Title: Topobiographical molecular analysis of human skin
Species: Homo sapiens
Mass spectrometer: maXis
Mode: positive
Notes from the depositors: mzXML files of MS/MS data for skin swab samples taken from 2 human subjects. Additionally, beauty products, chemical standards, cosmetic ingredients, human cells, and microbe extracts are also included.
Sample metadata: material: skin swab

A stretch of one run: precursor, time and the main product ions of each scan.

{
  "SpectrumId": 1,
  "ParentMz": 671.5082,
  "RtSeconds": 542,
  "ms2": [[117.0907,6],[173.1530,17],[231.1930,5],[395.7736,5],[627.4750,5],[640.4463,100],[640.9441,54],[641.4429,24],[641.9491,9],[649.4658,5],[662.9827,8],[663.9987,5],[664.4852,6],[665.4544,7],[668.9465,7],[669.4221,32],[669.9221,28],[671.5006,36]]
}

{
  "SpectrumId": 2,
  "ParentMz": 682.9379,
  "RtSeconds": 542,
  "ms2": [[115.1094,11],[117.0923,12],[611.4772,10],[627.4684,13],[640.4435,100],[640.9442,85],[641.4517,27],[641.9467,13],[648.4379,12],[648.9309,9],[649.4121,9],[656.4279,17],[656.9200,9],[658.4070,10],[680.4995,18],[681.0004,12],[681.1781,13],[682.9316,35]]
}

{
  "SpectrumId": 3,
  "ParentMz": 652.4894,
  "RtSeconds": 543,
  "ms2": [[115.1102,5],[117.0909,3],[173.1530,6],[174.1582,2],[231.1937,4],[233.1713,2],[626.9735,2],[627.4734,2],[640.9894,5],[641.4938,5],[641.9941,2],[648.9305,6],[649.4315,6],[649.5051,100],[649.9296,2],[650.0065,81],[650.5065,39],[652.4830,39]]
}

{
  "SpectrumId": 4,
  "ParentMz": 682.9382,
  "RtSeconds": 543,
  "ms2": [[264.0661,6],[630.4718,5],[640.4420,100],[640.9448,55],[641.4457,39],[641.9481,10],[648.4341,15],[648.9251,8],[649.9275,5],[656.4462,6],[657.4056,11],[657.9145,7],[658.4151,12],[658.9210,6],[677.4906,6],[680.4981,7],[681.2152,5],[682.9360,25]]
}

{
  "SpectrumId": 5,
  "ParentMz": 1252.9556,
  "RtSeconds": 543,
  "ms2": [[173.1528,10],[231.1889,5],[601.3672,5],[705.0829,5],[921.3210,4],[1252.9430,100]]
}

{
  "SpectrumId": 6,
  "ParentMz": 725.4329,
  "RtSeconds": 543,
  "ms2": [[222.1615,4],[242.0449,4],[249.0514,4],[249.2020,4],[611.9001,4],[640.4459,100],[640.9467,63],[641.4411,17],[641.9409,9],[642.4436,4],[657.4216,4],[664.4343,4],[674.4270,8],[683.4741,4],[691.4080,6],[699.8936,8],[700.8958,6],[725.4315,11]]
}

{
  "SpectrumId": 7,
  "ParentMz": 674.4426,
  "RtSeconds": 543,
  "ms2": [[173.1491,22],[270.7228,8],[626.9703,10],[627.4894,8],[627.9800,7],[639.9924,9],[640.4449,100],[640.9437,65],[641.4456,31],[641.9512,26],[654.9320,13],[655.4345,19],[655.9229,8],[671.4398,13],[671.4922,40],[671.9304,7],[672.0002,22],[672.4989,30]]
}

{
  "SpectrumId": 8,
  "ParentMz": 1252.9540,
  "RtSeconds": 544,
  "ms2": [[97.0657,3],[115.1065,3],[116.1134,4],[117.0898,3],[173.1537,6],[174.1539,3],[231.1888,3],[289.2307,3],[523.3795,3],[637.4307,3],[637.9420,3],[640.4250,3],[640.9635,3],[1252.9453,100]]
}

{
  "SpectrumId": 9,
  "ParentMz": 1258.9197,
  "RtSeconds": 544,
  "ms2": [[173.1589,4],[646.4219,9],[646.9385,6],[1253.9503,4],[1254.9440,11],[1255.9442,13],[1256.9694,10],[1258.9025,100]]
}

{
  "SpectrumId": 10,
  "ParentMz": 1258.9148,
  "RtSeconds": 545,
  "ms2": [[101.0947,3],[120.9551,3],[423.2048,3],[494.3424,3],[646.4246,8],[646.9188,4],[647.4351,4],[647.9077,3],[647.9634,3],[1060.3425,3],[1253.9550,8],[1254.9442,10],[1255.5034,2],[1255.9548,8],[1256.5132,3],[1256.9689,2],[1258.9010,100]]
}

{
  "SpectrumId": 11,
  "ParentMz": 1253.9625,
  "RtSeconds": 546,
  "ms2": [[115.1085,3],[117.0929,9],[231.1923,5],[233.1712,3],[463.3519,2],[637.4372,2],[637.9465,4],[989.7108,3],[1235.9039,2],[1253.9500,100]]
}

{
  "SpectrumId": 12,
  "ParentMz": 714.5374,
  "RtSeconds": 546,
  "ms2": [[99.0818,8],[157.1202,9],[257.0844,8],[281.1017,9],[315.1763,9],[349.2580,10],[360.2252,8],[640.4439,57],[640.9449,50],[641.9457,14],[651.4551,8],[656.1422,9],[657.2936,9],[657.3996,8],[691.9197,8],[706.5261,9],[712.0082,17],[714.5327,100]]
}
